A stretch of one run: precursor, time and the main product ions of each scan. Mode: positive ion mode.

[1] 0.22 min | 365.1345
127.0392 43
143.0180 49
161.0306 86
183.0506 31
185.0413 240
203.0526 999
204.0550 58
245.0504 86
305.0824 40
347.0976 47

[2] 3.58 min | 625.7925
287.0552 105
393.9716 39
413.9814 33
475.9944 31
477.9902 52
535.7595 56
536.2560 38
540.0076 118
541.0083 89
558.0270 37
559.0192 39
616.7864 145
617.2925 87
617.7914 34
622.0297 594
623.0315 999
624.0325 172

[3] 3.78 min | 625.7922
393.9704 36
455.9886 31
475.9896 35
477.9897 49
540.0062 100
541.0051 79
558.0139 41
622.0288 590
623.0308 999
624.0333 200

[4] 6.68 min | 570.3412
104.1081 173
125.0013 48
184.0730 999
185.0772 50
222.0872 63
238.0871 30
256.0941 167
258.1059 30
299.1125 160
312.1210 184
340.1540 30
354.1703 50
394.1934 36
412.2090 82
428.2076 32

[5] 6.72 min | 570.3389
104.1084 120
184.0736 999
185.0756 58
299.1202 50
312.1232 114

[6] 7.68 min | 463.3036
463.2432 57
463.3029 999

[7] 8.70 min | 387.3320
86.0979 69
124.9992 155
184.0740 999
185.0769 69
236.2372 395
237.2423 108
250.2547 108
251.2598 35
264.2709 71
354.3724 35

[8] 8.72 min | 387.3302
82.0644 49
86.0976 86
125.0000 164
184.0334 43
184.0739 999
185.0783 103
236.2372 468
237.2410 132
250.2453 102
264.2650 77

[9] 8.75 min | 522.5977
184.0681 50
522.5976 999

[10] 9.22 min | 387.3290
86.0979 60
124.9994 125
184.0735 999
185.0742 31
236.2371 411
237.2414 127
250.2526 84

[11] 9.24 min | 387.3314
82.0666 31
86.0967 48
125.0004 120
184.0737 999
185.0770 51
236.2372 443
237.2426 87
250.2543 137
264.2687 52

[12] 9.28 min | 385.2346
82.0645 32
86.0969 41
124.9992 161
184.0735 999
185.0779 86
236.2378 529
237.2397 71
250.2529 102
264.2689 41

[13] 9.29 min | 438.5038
184.0253 29
184.0465 41
184.0740 147
438.5041 999

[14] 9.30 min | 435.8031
184.0728 999
279.1375 324
280.1409 232

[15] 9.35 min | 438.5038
184.0739 173
438.5030 999

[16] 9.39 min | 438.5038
86.0968 23
184.0740 181
279.1358 23
438.5035 999

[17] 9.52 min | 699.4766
184.0738 55
603.5329 68
699.4733 999

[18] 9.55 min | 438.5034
85.0996 17
86.0929 14
184.0726 104
438.5039 999

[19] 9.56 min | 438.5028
125.0034 11
184.0741 147
224.0308 12
242.2844 13
438.5044 999

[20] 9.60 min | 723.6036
184.0745 36
721.4711 31
723.6011 999

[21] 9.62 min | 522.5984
184.0747 20
270.3160 10
520.5807 10
522.5977 999

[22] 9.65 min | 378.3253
86.0970 82
124.9982 162
184.0733 999
236.2381 378
237.2362 53

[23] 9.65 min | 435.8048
184.0721 999
258.0052 190

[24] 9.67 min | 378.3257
86.0960 61
124.9992 198
184.0740 999
185.0780 52
236.2361 568
237.2432 54
250.2487 94

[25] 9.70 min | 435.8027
86.0944 85
124.9976 98
184.0744 999
185.0789 81
214.2537 78
236.2396 109
258.0027 107
279.1369 78

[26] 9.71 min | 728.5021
175.1331 63
184.0746 141
728.4961 999

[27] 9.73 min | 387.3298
124.9998 143
184.0732 999
185.0773 49
236.2381 539
237.2421 99
250.2541 122
251.2595 34
264.2668 34

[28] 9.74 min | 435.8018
184.0745 999
279.1378 183

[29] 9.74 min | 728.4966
184.0732 147
337.1010 156
447.2892 39
505.3263 42
563.3622 55
728.4963 999

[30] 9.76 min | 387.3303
86.0961 53
125.0007 113
149.0253 62
184.0737 999
185.0768 70
236.2370 633
237.2388 83
250.2538 106
264.2681 35
354.3757 44

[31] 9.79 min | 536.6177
282.2745 98
365.1113 55
536.6130 999

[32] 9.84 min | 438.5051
125.0026 23
184.0719 219
270.0090 22
272.9934 27
280.1373 19
286.1437 18
438.5037 999

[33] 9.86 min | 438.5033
184.0731 331
185.0720 26
242.2819 21
270.0204 24
438.5033 999

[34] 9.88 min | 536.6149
282.2795 135
282.3221 50
365.1039 66
536.6124 999

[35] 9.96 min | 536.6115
282.2800 55
365.1095 41
533.2799 37
534.5998 37
536.6156 999

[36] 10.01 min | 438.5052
86.0971 36
124.9999 56
184.0740 394
222.0462 40
438.5036 999

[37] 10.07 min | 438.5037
124.9998 39
184.0722 459
185.0796 46
236.2369 43
438.5035 999

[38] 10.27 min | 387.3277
86.0971 35
125.0001 125
184.0733 999
185.0775 43
236.2374 563
237.2414 61
250.2517 89
354.3742 30

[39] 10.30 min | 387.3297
86.0955 100
124.9991 188
184.0731 999
185.0771 65
236.2366 527
237.2370 63
250.2546 62
354.3739 37

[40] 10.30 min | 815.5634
146.9799 30
184.0726 999
185.0797 52
186.1270 39
207.9989 59
337.1058 64
563.3837 31
621.4079 47
629.5471 31
631.5576 90
632.5616 31
647.5577 39
679.4658 37
812.5386 31
815.5591 976

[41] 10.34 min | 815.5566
117.0928 25
175.1332 31
184.0735 825
185.0763 66
207.9993 54
447.2963 45
505.3368 28
563.3723 32
621.4170 28
630.5543 32
631.5656 108
632.5637 25
647.5670 28
737.4962 27
753.5388 34
812.5988 41
815.5580 999

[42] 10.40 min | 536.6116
203.0520 84
282.2820 110
282.3163 37
286.3126 39
336.7967 34
365.1055 113
366.1094 80
536.6160 999

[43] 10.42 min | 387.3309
86.0949 47
91.0536 31
124.9994 165
184.0727 999
236.2368 550
237.2435 82
250.2525 62

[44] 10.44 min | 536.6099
203.0507 186
282.2740 105
299.3102 38
365.1029 96
366.1096 108
367.1074 53
381.8019 93
408.7890 40
426.8002 76
471.7939 69
536.6152 999

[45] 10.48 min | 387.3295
86.0934 42
125.0005 103
184.0744 999
185.0774 63
236.2394 618
237.2395 142
250.2516 70
354.3715 64
385.2871 41

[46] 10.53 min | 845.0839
175.1322 57
184.0745 23
186.1262 27
233.1703 22
365.1042 25
371.2487 27
389.2468 33
447.2962 24
505.3289 28
563.3786 42
621.4192 43
657.5779 33
679.4546 28
680.4651 21
737.4977 23
784.5866 22
843.5689 88
845.0839 999

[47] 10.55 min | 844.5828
99.0812 17
175.1353 34
184.0748 41
337.2728 18
389.2597 40
447.2903 38
505.3297 28
563.3732 19
621.4341 18
657.5858 18
679.4597 23
737.5059 35
795.5359 18
842.5962 16
844.5805 999

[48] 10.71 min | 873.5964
117.0919 34
157.1006 42
184.0740 32
186.1254 38
283.9987 92
285.0013 40
365.1077 86
447.2917 34
505.3394 33
572.5717 29
590.5878 34
621.4164 64
679.4673 29
737.5014 30
795.5388 26
869.7369 29
871.7365 55
873.6009 999

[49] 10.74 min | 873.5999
283.9995 95
302.7107 24
365.1064 58
389.2516 38
447.2932 23
448.2889 19
505.3349 32
590.5892 46
621.4190 19
679.4721 37
737.4976 21
738.5001 21
795.5367 26
853.5843 20
870.7233 20
871.7545 29
873.6010 999

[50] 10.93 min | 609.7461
203.0488 59
273.1876 44
331.2092 51
365.1060 58
438.2826 53
447.2872 45
607.4183 42
607.5260 43
609.7439 999

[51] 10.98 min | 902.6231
99.0799 25
117.0907 35
175.1354 26
389.2464 35
447.2997 37
505.3385 27
563.3798 30
621.4113 28
738.5005 25
854.5858 27
900.1406 26
902.6223 999

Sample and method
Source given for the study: food metagenome
Acquired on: maXis
Sample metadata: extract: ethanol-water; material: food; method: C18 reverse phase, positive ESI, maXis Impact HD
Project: GFOP - Food - Plate1-26;28
